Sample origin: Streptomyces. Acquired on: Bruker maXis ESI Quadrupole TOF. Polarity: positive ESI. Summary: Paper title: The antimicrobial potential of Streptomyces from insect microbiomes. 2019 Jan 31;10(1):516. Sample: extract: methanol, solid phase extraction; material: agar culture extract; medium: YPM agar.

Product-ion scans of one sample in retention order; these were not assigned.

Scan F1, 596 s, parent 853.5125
large [>50%]: m/z 853.515
small [<10%]: m/z 514.298, 560.263, 851.498

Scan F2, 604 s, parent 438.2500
large [>50%]: m/z 426.234, 435.242, 435.743, 438.249
medium [10-50%]: m/z 296.161, 426.729, 436.247

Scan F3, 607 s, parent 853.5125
large [>50%]: m/z 853.514
small [<10%]: m/z 500.285, 851.493

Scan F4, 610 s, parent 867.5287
large [>50%]: m/z 867.529
medium [10-50%]: m/z 865.519

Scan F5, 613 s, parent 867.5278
large [>50%]: m/z 867.530
small [<10%]: m/z 226.952, 865.515

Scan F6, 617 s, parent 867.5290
large [>50%]: m/z 867.530
small [<10%]: m/z 514.301, 688.441, 850.494, 865.518

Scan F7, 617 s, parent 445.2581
large [>50%]: m/z 442.250, 445.258
medium [10-50%]: m/z 337.251, 412.282, 413.288, 430.295, 433.245, 433.740, 442.752, 443.251

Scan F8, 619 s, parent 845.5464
large [>50%]: m/z 354.238
medium [10-50%]: m/z 226.181, 242.151, 352.197, 353.182, 355.241, 370.207, 467.322
small [<10%]: m/z 198.186, 453.305

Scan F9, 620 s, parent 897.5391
large [>50%]: m/z 897.540
medium [10-50%]: m/z 865.514, 866.516
small [<10%]: m/z 867.517, 868.535, 879.525, 880.534

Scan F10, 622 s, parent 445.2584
large [>50%]: m/z 442.250
medium [10-50%]: m/z 433.244, 433.742, 442.752, 443.252, 445.258
small [<10%]: m/z 401.215, 418.231, 434.243

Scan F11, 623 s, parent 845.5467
large [>50%]: m/z 354.238, 368.253, 467.321
medium [10-50%]: m/z 226.180, 228.136, 240.196, 242.150, 355.242, 356.192, 370.208

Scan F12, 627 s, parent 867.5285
large [>50%]: m/z 867.530
small [<10%]: m/z 226.952, 500.282, 688.427, 849.508, 865.515

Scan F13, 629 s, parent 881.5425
large [>50%]: m/z 881.544
small [<10%]: m/z 879.528

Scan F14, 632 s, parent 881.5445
large [>50%]: m/z 881.545
small [<10%]: m/z 879.532

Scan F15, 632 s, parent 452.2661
large [>50%]: m/z 449.258, 452.266
medium [10-50%]: m/z 414.300, 415.305, 440.253, 440.750, 449.760, 450.260
small [<10%]: m/z 328.158, 432.241

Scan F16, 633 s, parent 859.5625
large [>50%]: m/z 354.238
medium [10-50%]: m/z 214.155, 226.181, 242.150, 352.198, 355.240, 368.254, 369.258, 370.208, 467.321

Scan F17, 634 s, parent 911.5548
large [>50%]: m/z 911.556
medium [10-50%]: m/z 879.529, 880.535
small [<10%]: m/z 200.952, 226.952, 881.537, 893.541, 909.540

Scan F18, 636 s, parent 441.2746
large [>50%]: m/z 212.202
medium [10-50%]: m/z 152.108, 213.205, 226.183, 240.195, 364.195, 368.252, 392.191, 401.215, 441.271

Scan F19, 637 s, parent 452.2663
large [>50%]: m/z 449.257, 452.266
medium [10-50%]: m/z 414.298, 440.253, 440.748, 449.759, 450.260
small [<10%]: m/z 212.203, 431.737, 441.253

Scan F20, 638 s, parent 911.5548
large [>50%]: m/z 911.557
medium [10-50%]: m/z 879.530, 880.532
small [<10%]: m/z 158.967, 702.452, 881.536, 882.538, 893.544

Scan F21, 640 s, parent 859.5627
large [>50%]: m/z 368.253
medium [10-50%]: m/z 228.135, 240.196, 242.149, 352.197, 354.237, 369.258, 370.208, 469.277, 481.337

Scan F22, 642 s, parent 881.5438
large [>50%]: m/z 881.545
small [<10%]: m/z 368.254, 401.213, 514.299, 702.449, 703.453, 864.524, 879.529

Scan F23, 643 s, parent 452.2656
large [>50%]: m/z 414.300
medium [10-50%]: m/z 321.258, 339.268, 415.302, 449.257
small [<10%]: m/z 215.180, 340.270, 416.305, 449.761, 452.265

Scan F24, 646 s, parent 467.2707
large [>50%]: m/z 448.251, 454.292, 455.256, 467.271
medium [10-50%]: m/z 262.921, 397.270, 446.253, 449.250, 455.760, 465.232

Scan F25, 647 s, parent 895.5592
large [>50%]: m/z 895.561
small [<10%]: m/z 528.312, 893.547

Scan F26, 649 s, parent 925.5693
large [>50%]: m/z 925.572
medium [10-50%]: m/z 893.545, 894.549, 922.009
small [<10%]: m/z 895.552, 896.558, 923.023

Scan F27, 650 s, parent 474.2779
large [>50%]: m/z 472.302
medium [10-50%]: m/z 455.258, 458.264, 474.280
small [<10%]: m/z 200.952, 397.269, 446.747, 454.288, 455.758, 458.770

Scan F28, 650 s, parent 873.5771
large [>50%]: m/z 368.254, 370.208
medium [10-50%]: m/z 212.201, 214.155, 240.196, 242.151, 353.182, 369.258, 375.236, 481.337

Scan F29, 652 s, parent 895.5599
large [>50%]: m/z 895.561
small [<10%]: m/z 631.381, 716.466, 893.544

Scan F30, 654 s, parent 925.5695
large [>50%]: m/z 925.570
medium [10-50%]: m/z 893.544, 894.548, 922.008
small [<10%]: m/z 895.555, 896.545, 907.568, 923.011

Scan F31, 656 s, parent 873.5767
large [>50%]: m/z 382.269
medium [10-50%]: m/z 214.155, 242.150, 254.212, 352.198, 368.254, 369.255, 370.207, 481.338, 495.352

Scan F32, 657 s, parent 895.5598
large [>50%]: m/z 895.561
small [<10%]: m/z 514.302, 716.461, 877.551, 893.546

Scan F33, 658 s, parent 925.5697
large [>50%]: m/z 925.570
medium [10-50%]: m/z 893.545, 894.549, 922.007
small [<10%]: m/z 226.954, 895.553, 896.551, 923.012

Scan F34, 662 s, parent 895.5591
large [>50%]: m/z 895.559
small [<10%]: m/z 226.952, 893.543

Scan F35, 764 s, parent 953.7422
large [>50%]: m/z 953.745
medium [10-50%]: m/z 200.953
small [<10%]: m/z 226.952, 277.145, 297.302

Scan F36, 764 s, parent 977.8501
large [>50%]: m/z 977.854
small [<10%]: m/z 216.940, 938.865

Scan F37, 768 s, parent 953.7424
large [>50%]: m/z 953.744
small [<10%]: m/z 200.953, 226.952, 277.149, 297.295, 530.428

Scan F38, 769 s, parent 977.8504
large [>50%]: m/z 977.854
small [<10%]: m/z 158.965, 200.951, 226.954, 938.865

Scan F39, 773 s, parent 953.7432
large [>50%]: m/z 953.745
small [<10%]: m/z 179.003, 200.952, 226.950, 297.295, 298.298, 311.315, 445.333, 530.433

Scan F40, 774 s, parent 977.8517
large [>50%]: m/z 977.853
small [<10%]: m/z 158.965, 200.952, 226.950

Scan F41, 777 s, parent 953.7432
large [>50%]: m/z 953.745
small [<10%]: m/z 158.966, 200.953, 226.953, 297.298, 298.301, 311.311, 445.337, 530.425

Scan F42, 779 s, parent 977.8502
large [>50%]: m/z 977.854
small [<10%]: m/z 200.951, 226.952, 572.871, 938.864, 939.860

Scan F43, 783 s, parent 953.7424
large [>50%]: m/z 953.744
small [<10%]: m/z 200.954, 226.952, 277.149, 297.297, 298.302, 311.313, 413.264, 445.341, 529.427

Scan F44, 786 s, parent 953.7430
large [>50%]: m/z 953.745
small [<10%]: m/z 179.001, 200.953, 226.952, 277.146, 297.296, 431.283, 446.335, 697.617, 698.615

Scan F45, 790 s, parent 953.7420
large [>50%]: m/z 953.745
small [<10%]: m/z 179.002, 193.055, 200.956, 226.952, 297.296, 298.301, 311.312, 530.431, 951.574

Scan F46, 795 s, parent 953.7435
large [>50%]: m/z 953.745
small [<10%]: m/z 158.965, 193.053, 200.953, 226.952, 297.297, 311.314, 445.327, 529.429, 530.430

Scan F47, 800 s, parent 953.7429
large [>50%]: m/z 953.744
small [<10%]: m/z 179.005, 226.952, 297.296, 298.299, 311.313, 529.427, 530.431, 697.616, 951.815

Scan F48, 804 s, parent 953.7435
large [>50%]: m/z 953.745
small [<10%]: m/z 158.966, 200.954, 226.950, 277.148, 311.313, 315.306, 382.394, 529.426, 951.817

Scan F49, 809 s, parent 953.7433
large [>50%]: m/z 953.745
small [<10%]: m/z 158.965, 193.054, 200.953, 226.951, 297.297, 311.314, 381.389, 445.334, 530.430

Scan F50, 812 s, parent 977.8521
large [>50%]: m/z 977.855
small [<10%]: m/z 158.965, 200.951, 226.953, 937.862, 938.863, 939.875

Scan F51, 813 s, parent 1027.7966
large [>50%]: m/z 1025.804, 1027.801
medium [10-50%]: m/z 226.953
small [<10%]: m/z 158.967, 297.296

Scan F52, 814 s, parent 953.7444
large [>50%]: m/z 953.745
small [<10%]: m/z 158.966, 193.055, 200.953, 226.952, 297.298, 298.297, 312.317, 446.334, 697.613

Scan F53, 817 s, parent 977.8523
large [>50%]: m/z 977.854
small [<10%]: m/z 158.966, 179.002, 200.954, 226.953, 937.863, 938.863, 939.861, 940.863

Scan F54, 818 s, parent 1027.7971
large [>50%]: m/z 1025.803, 1027.799
small [<10%]: m/z 226.952, 250.082

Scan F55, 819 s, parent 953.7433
large [>50%]: m/z 953.745
small [<10%]: m/z 179.002, 226.951, 297.298, 311.314, 478.883, 529.427, 530.435, 531.427, 951.727

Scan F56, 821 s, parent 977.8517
large [>50%]: m/z 977.854
small [<10%]: m/z 200.954, 226.952, 504.882, 937.867, 938.867, 939.864, 940.866

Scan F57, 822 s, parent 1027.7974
large [>50%]: m/z 1025.803, 1027.801
small [<10%]: m/z 200.955, 226.954, 311.311, 615.500, 1021.865, 1022.870

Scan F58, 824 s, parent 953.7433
large [>50%]: m/z 953.746
small [<10%]: m/z 158.965, 179.000, 200.953, 226.952, 277.151, 297.298, 312.316, 530.432, 950.822

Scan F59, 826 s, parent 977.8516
large [>50%]: m/z 977.853
small [<10%]: m/z 158.965, 180.002, 226.952, 937.861, 938.864, 939.863

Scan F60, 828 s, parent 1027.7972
large [>50%]: m/z 1025.803, 1027.802
medium [10-50%]: m/z 226.953
small [<10%]: m/z 158.966, 200.953, 601.481, 1023.864, 1026.067

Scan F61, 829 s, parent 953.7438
large [>50%]: m/z 953.745
small [<10%]: m/z 158.967, 200.954, 226.953, 277.148, 297.298, 311.312, 445.334, 529.429, 530.428

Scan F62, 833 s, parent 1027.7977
large [>50%]: m/z 1025.802, 1027.800
medium [10-50%]: m/z 226.952
small [<10%]: m/z 200.955, 601.477, 1022.870

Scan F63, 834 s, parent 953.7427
large [>50%]: m/z 953.744
small [<10%]: m/z 158.965, 179.004, 200.954, 226.953, 297.297, 298.300, 311.311, 445.334, 529.428

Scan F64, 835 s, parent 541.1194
large [>50%]: m/z 541.120
medium [10-50%]: m/z 281.051, 282.052, 283.049
small [<10%]: m/z 147.068, 221.085, 284.049, 299.062, 327.965, 328.963

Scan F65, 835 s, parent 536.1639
large [>50%]: m/z 281.052
medium [10-50%]: m/z 147.068, 282.052, 283.049, 299.062, 326.966, 415.036
small [<10%]: m/z 207.033, 221.085, 341.018

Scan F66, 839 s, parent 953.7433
large [>50%]: m/z 953.745
small [<10%]: m/z 158.966, 200.953, 226.953, 297.298, 311.311, 445.333, 529.427, 530.429, 531.431

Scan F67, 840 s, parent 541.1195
large [>50%]: m/z 541.121
medium [10-50%]: m/z 147.067, 200.953, 281.051, 282.053, 283.050
small [<10%]: m/z 149.064, 222.088, 299.063, 326.964

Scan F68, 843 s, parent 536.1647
large [>50%]: m/z 281.052
medium [10-50%]: m/z 147.068, 200.954, 282.052, 283.047, 299.061, 326.964, 341.019, 415.036, 515.250

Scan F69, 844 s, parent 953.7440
large [>50%]: m/z 953.746
small [<10%]: m/z 179.003, 193.055, 200.954, 277.147, 297.297, 311.313, 315.307, 445.334, 698.625

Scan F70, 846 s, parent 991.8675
large [>50%]: m/z 991.869
medium [10-50%]: m/z 281.052, 341.019, 355.070, 429.089
small [<10%]: m/z 158.965, 200.953, 223.064, 226.952, 371.100

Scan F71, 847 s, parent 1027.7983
large [>50%]: m/z 1025.803, 1027.799
small [<10%]: m/z 226.953, 1022.858, 1023.859, 1024.863

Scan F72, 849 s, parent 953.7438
large [>50%]: m/z 953.745
small [<10%]: m/z 158.966, 200.953, 226.952, 297.296, 298.302, 311.313, 529.427, 530.430, 950.823

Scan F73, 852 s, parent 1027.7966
large [>50%]: m/z 1025.803, 1027.800
small [<10%]: m/z 200.954, 226.952, 297.303

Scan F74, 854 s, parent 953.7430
large [>50%]: m/z 953.745
small [<10%]: m/z 200.954, 226.952, 297.299, 311.313, 312.317, 446.333, 529.429, 530.432, 697.617

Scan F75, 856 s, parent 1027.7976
large [>50%]: m/z 1025.802, 1027.801
small [<10%]: m/z 158.966, 200.954, 226.953, 297.298, 1022.865, 1023.870

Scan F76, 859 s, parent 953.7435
large [>50%]: m/z 953.745
small [<10%]: m/z 179.002, 193.054, 226.952, 277.147, 297.297, 311.313, 445.335, 529.432, 530.429

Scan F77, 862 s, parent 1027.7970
large [>50%]: m/z 1025.802, 1027.798
medium [10-50%]: m/z 200.953, 226.953
small [<10%]: m/z 329.322, 603.478, 615.495, 1023.861

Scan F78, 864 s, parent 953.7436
large [>50%]: m/z 953.745
small [<10%]: m/z 179.004, 193.054, 226.951, 263.099, 297.299, 298.300, 316.308, 445.336, 529.427

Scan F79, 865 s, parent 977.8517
large [>50%]: m/z 977.853
small [<10%]: m/z 158.966, 174.956, 200.953, 226.951, 504.880, 937.861, 938.861, 939.870

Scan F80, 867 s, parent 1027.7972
large [>50%]: m/z 1025.803, 1027.799
small [<10%]: m/z 158.965, 226.952, 604.484, 1023.861

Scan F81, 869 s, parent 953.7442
large [>50%]: m/z 953.746
small [<10%]: m/z 200.953, 226.953, 263.094, 297.297, 298.299, 311.311, 529.430, 530.429, 697.612

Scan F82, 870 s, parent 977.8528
large [>50%]: m/z 977.853
small [<10%]: m/z 158.966, 200.954, 226.951, 937.859, 938.863, 940.871

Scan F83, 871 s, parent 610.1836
large [>50%]: m/z 267.000, 355.070
medium [10-50%]: m/z 147.068, 221.085, 268.000, 281.051, 326.966, 356.071, 357.068, 400.984

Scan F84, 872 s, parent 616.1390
large [>50%]: m/z 616.140
medium [10-50%]: m/z 221.086, 266.999, 281.051, 355.069, 356.071, 357.068
small [<10%]: m/z 223.083, 267.999, 283.049

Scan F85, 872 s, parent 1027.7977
large [>50%]: m/z 1025.802, 1027.800
small [<10%]: m/z 200.953, 226.952, 297.297

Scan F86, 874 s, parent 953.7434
large [>50%]: m/z 953.745
small [<10%]: m/z 179.001, 200.952, 226.952, 297.299, 298.302, 311.313, 445.335, 529.428, 949.827

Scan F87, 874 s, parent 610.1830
large [>50%]: m/z 221.085, 266.999, 281.051, 355.070
medium [10-50%]: m/z 147.068, 267.999, 326.965, 356.070, 357.068, 400.985

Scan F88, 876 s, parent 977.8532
large [>50%]: m/z 977.854
small [<10%]: m/z 158.965, 179.004, 200.954, 226.953, 572.859, 937.859, 938.870, 939.853

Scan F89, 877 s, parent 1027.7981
large [>50%]: m/z 1027.800
medium [10-50%]: m/z 1025.802
small [<10%]: m/z 158.966, 200.952, 226.954, 297.295, 783.686, 1022.867, 1023.861

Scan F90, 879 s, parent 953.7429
large [>50%]: m/z 953.745
small [<10%]: m/z 179.001, 200.953, 226.952, 277.148, 297.298, 298.301, 311.311, 529.428, 697.617

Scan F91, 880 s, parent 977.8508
large [>50%]: m/z 977.854
small [<10%]: m/z 158.966, 200.953, 226.951, 937.861, 938.863, 939.872, 940.860

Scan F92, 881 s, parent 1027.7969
large [>50%]: m/z 1025.802, 1027.800
medium [10-50%]: m/z 200.953, 226.953
small [<10%]: m/z 615.506, 1023.867

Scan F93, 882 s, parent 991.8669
large [>50%]: m/z 991.868
small [<10%]: m/z 158.967, 200.953, 226.951, 937.859

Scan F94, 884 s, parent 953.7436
large [>50%]: m/z 953.744
small [<10%]: m/z 200.953, 226.953, 263.095, 297.298, 298.301, 311.314, 312.315, 445.334, 529.427

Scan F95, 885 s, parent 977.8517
large [>50%]: m/z 977.853
small [<10%]: m/z 158.967, 200.953, 226.953, 937.856, 938.860, 939.872

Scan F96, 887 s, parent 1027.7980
large [>50%]: m/z 1025.804, 1027.799
medium [10-50%]: m/z 226.952
small [<10%]: m/z 200.955, 783.699, 1023.879

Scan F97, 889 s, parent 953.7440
large [>50%]: m/z 953.745
small [<10%]: m/z 193.054, 200.953, 297.298, 298.298, 311.314, 445.333, 529.430, 530.430, 951.727

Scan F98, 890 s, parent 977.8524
large [>50%]: m/z 977.853
small [<10%]: m/z 158.966, 200.954, 226.951, 937.858, 938.863, 939.861, 940.867

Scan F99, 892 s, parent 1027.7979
large [>50%]: m/z 1025.802, 1027.798
small [<10%]: m/z 200.953, 226.952, 297.298, 615.503, 771.682, 1022.861, 1023.854

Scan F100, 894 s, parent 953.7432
large [>50%]: m/z 953.745
small [<10%]: m/z 158.966, 200.951, 277.147, 297.297, 298.299, 311.314, 315.306, 445.336, 529.429
